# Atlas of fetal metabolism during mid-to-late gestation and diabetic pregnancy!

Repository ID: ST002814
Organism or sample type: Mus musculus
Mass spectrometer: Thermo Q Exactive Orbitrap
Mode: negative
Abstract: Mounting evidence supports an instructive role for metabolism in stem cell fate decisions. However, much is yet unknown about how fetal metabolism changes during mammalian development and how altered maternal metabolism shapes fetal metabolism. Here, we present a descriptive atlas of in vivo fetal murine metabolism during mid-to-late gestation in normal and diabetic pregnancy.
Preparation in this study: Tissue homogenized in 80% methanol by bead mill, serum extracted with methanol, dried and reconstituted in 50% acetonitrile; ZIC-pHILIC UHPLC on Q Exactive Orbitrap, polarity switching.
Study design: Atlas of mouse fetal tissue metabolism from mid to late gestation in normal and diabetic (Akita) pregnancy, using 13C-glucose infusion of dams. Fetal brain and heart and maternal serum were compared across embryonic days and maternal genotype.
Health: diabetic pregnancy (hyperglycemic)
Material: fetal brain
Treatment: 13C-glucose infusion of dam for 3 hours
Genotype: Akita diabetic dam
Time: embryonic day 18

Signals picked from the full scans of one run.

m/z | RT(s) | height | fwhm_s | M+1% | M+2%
505.8334 | 992 | 5.2e4 | 17 | - | -
590.8139 | 992 | 4.7e4 | 17 | - | -
643.7956 | 992 | 4.5e4 | 14 | - | -
749.7600 | 992 | 4.4e4 | 14 | - | -
613.2969 | 992 | 4.2e4 | 14 | - | -
343.8958 | 992 | 4.1e4 | 24 | - | -
666.2787 | 992 | 4.0e4 | 14 | - | -
758.7504 | 992 | 4.0e4 | 14 | - | -
566.8038 | 992 | 3.0e4 | 20 | - | -
295.4049 | 992 | 2.9e4 | 20 | - | -
813.7315 | 992 | 2.9e4 | 14 | - | -
579.8089 | 995 | 2.3e5 | 17 | 14 | -
930.6887 | 995 | 2.3e5 | 17 | 12 | -
484.8497 | 995 | 1.6e5 | 24 | - | -
100.9570 | 995 | 1.5e5 | 24 | - | -
632.7901 | 995 | 1.4e5 | 17 | - | -
738.7554 | 995 | 1.4e5 | 17 | - | -
100.9944 | 995 | 1.3e5 | 14 | - | -
182.9879 | 995 | 1.0e5 | 44 | - | -
134.9843 | 995 | 9.9e4 | 66 | - | -
277.9243 | 995 | 9.5e4 | 27 | - | -
378.8853 | 995 | 9.4e4 | 27 | - | -
182.8967 | 995 | 9.3e4 | 34 | - | -
122.9298 | 995 | 8.8e4 | 24 | - | -
101.0121 | 995 | 8.7e4 | 24 | - | -
877.7061 | 995 | 6.6e4 | 17 | - | -
707.7673 | 995 | 6.0e4 | 14 | - | -
760.7500 | 995 | 5.6e4 | 14 | - | -
356.9033 | 995 | 5.0e4 | 31 | - | -
609.7887 | 995 | 4.9e4 | 20 | - | -
237.9316 | 995 | 4.9e4 | 31 | - | -
652.7893 | 995 | 4.8e4 | 20 | - | -
852.7116 | 995 | 4.2e4 | 14 | - | -
715.7520 | 995 | 4.1e4 | 17 | 48 | -
719.2615 | 995 | 3.8e4 | 14 | 87 | -
591.8020 | 995 | 3.7e4 | 14 | - | -
768.7359 | 995 | 3.6e4 | 17 | - | -
440.8854 | 995 | 3.4e4 | 24 | - | -
821.7162 | 995 | 3.4e4 | 14 | - | -
246.9419 | 995 | 3.4e4 | 27 | - | -
580.3111 | 995 | 3.1e4 | 14 | 105 | -
188.9645 | 995 | 2.7e4 | 14 | - | -
140.9324 | 995 | 2.6e4 | 13 | - | -
144.9279 | 995 | 2.4e4 | 17 | - | -
228.8396 | 995 | 1.9e4 | 31 | - | -
250.1444 | 995 | 1.4e4 | 144 | - | -
145.9823 | 999 | 2.3e5 | 24 | - | -
100.9734 | 999 | 1.9e5 | 24 | - | -
96.9869 | 999 | 1.6e5 | 24 | - | -
840.6978 | 999 | 1.5e5 | 17 | - | -
620.7822 | 999 | 1.4e5 | 17 | - | -
122.9510 | 999 | 1.1e5 | 27 | - | -
693.7597 | 999 | 1.1e5 | 14 | - | -
182.9358 | 999 | 1.1e5 | 76 | - | -
746.7449 | 999 | 1.0e5 | 14 | - | -
726.7465 | 999 | 9.8e4 | 17 | - | -
587.7957 | 999 | 9.7e4 | 17 | - | -
673.7646 | 999 | 9.3e4 | 20 | - | -
100.9878 | 999 | 8.8e4 | 31 | - | -
567.8003 | 999 | 8.0e4 | 17 | - | -
640.7773 | 999 | 7.8e4 | 13 | 30 | -
268.9241 | 999 | 6.9e4 | 34 | - | -
662.7720 | 999 | 5.7e4 | 20 | - | -
832.7107 | 999 | 5.6e4 | 10 | - | -
779.7287 | 999 | 5.6e4 | 14 | - | -
461.8364 | 999 | 5.1e4 | 13 | - | -
188.9097 | 999 | 4.6e4 | 20 | - | -
799.7249 | 999 | 4.4e4 | 14 | - | -
178.9745 | 999 | 4.1e4 | 73 | - | -
188.8696 | 999 | 3.9e4 | 24 | - | -
885.6930 | 999 | 3.9e4 | 14 | - | -
757.7449 | 999 | 3.6e4 | 14 | - | -
166.9327 | 999 | 3.4e4 | 17 | - | -
187.9544 | 999 | 3.3e4 | 21 | - | -
924.6770 | 999 | 3.2e4 | 17 | - | -
409.3561 | 999 | 3.2e4 | 13 | - | -
140.9585 | 999 | 2.8e4 | 13 | - | -
84.9894 | 999 | 2.7e4 | 27 | - | -
184.9394 | 999 | 2.6e4 | 14 | - | -
81.9897 | 999 | 2.5e4 | 34 | - | -
293.9193 | 999 | 2.5e4 | 20 | - | -
564.7912 | 999 | 2.5e4 | 27 | - | -
141.0212 | 999 | 2.3e4 | 14 | - | -
115.0000 | 999 | 2.2e4 | 44 | - | -
427.8536 | 999 | 2.1e4 | 24 | - | -
628.7692 | 1002 | 2.2e5 | 17 | - | -
375.8684 | 1002 | 2.1e5 | 17 | - | -
522.8051 | 1002 | 1.8e5 | 14 | - | -
734.7337 | 1002 | 1.3e5 | 13 | - | -
562.7974 | 1002 | 1.0e5 | 17 | - | -
100.0002 | 1002 | 1.0e5 | 31 | - | -
946.6624 | 1002 | 8.8e4 | 13 | - | -
160.9635 | 1002 | 5.3e4 | 38 | - | -
670.7596 | 1002 | 4.9e4 | 13 | - | -
147.9616 | 1002 | 4.9e4 | 20 | - | -
143.0313 | 1002 | 3.1e4 | 31 | - | -
228.9570 | 1002 | 2.9e4 | 17 | - | -
165.9723 | 1002 | 2.8e4 | 24 | - | -
145.0205 | 1002 | 2.4e4 | 27 | - | -
253.9267 | 1002 | 2.3e4 | 31 | - | -
